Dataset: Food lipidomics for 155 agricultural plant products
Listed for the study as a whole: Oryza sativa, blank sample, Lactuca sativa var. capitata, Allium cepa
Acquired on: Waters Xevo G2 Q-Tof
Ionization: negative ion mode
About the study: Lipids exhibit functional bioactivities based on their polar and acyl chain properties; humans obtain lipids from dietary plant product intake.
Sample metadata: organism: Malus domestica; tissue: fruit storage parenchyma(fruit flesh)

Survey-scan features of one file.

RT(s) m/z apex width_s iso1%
375 1102.751 2.3e2 2 -
375 697.477 2.3e2 3 -
375 130.036 1.2e2 2 -
376 695.474 3.6e2 3 -
376 116.925 1.6e2 2 -
376 134.897 1.6e2 1 -
376 121.036 1.6e2 1 -
376 915.682 1.2e2 2 -
376 886.667 3.6e2 3 48
376 109.036 2.9e2 3 -
376 324.709 1.6e2 2 -
376 195.816 1.3e2 2 -
376 107.025 2.1e2 3 -
376 885.694 2.1e2 3 -
376 1129.700 1.1e2 2 -
376 197.801 1.1e2 2 -
376 159.977 2.9e2 2 -
377 136.052 1.8e2 4 -
377 288.756 1.3e2 3 -
377 221.842 2.6e2 3 -
377 915.669 1.6e2 1 -
377 695.464 4.6e2 3 -
378 841.649 4.1e2 3 -
378 134.031 3.7e2 2 -
378 320.717 3.3e2 3 -
378 1055.782 1.2e2 3 -
378 697.485 3.0e2 3 -
378 123.056 1.2e2 3 -
378 322.718 3.0e2 3 -
378 101.934 1.9e2 2 -
378 931.670 1.0e2 2 -
379 693.465 2.0e2 2 -
379 146.964 2.0e2 4 -
379 195.808 1.8e2 1 -
379 696.474 2.3e2 2 -
379 124.052 1.7e2 3 -
379 1441.927 1.6e2 2 92
380 131.040 1.4e2 2 -
380 671.474 4.1e2 3 -
380 693.445 2.1e2 5 -
380 672.485 1.7e2 3 -
380 1030.765 3.3e2 2 -
380 299.202 3.1e2 2 -
380 116.927 1.1e2 2 -
380 133.044 1.0e2 3 -
381 195.812 2.8e2 4 -
381 669.464 2.6e2 2 -
381 324.710 2.5e2 2 -
381 197.809 3.8e2 5 -
381 115.004 3.4e2 3 -
381 669.447 3.3e2 2 -
381 320.718 2.8e2 2 -
381 134.897 1.7e2 1 -
381 691.438 4.2e2 4 -
382 142.046 3.0e2 2 -
382 200.858 2.2e2 2 -
382 196.883 1.6e2 3 -
382 221.908 1.1e2 2 -
382 696.469 2.5e2 3 -
382 177.909 2.5e2 2 -
382 263.891 1.4e2 2 -
383 134.035 3.6e2 1 -
383 134.893 1.5e2 2 -
383 1055.785 4.0e2 2 72
383 130.041 1.4e2 3 -
384 221.844 3.1e2 1 -
384 320.714 3.9e2 4 -
384 221.898 2.0e2 3 -
384 106.038 1.5e2 2 -
384 914.690 4.5e2 1 -
385 219.844 4.2e2 4 -
385 138.020 1.8e2 3 -
385 148.050 1.6e2 2 -
385 692.435 1.1e2 2 -
385 299.201 2.9e2 4 -
385 1069.765 2.0e2 2 -
385 115.005 4.0e2 1 -
385 691.439 2.1e2 3 -
385 134.021 1.5e2 2 -
386 136.053 1.1e2 2 -
386 1068.772 3.2e2 3 -
386 318.713 2.9e2 2 -
386 157.930 1.6e2 2 -
387 121.042 2.2e2 4 -
387 134.892 1.1e2 4 -
387 146.965 2.3e2 2 -
387 107.026 2.2e2 3 -
387 123.057 2.2e2 2 -
387 696.468 1.5e2 3 -
387 265.147 1.2e2 2 -
387 485.282 1.0e2 2 -
388 693.452 3.5e2 3 -
388 322.708 3.4e2 1 -
389 127.051 1.3e2 2 -
389 148.050 1.9e2 1 -
389 130.040 1.6e2 3 -
389 255.818 1.5e2 2 -
390 299.199 4.2e2 3 -
390 135.018 1.4e2 2 -
390 696.481 1.2e2 2 -
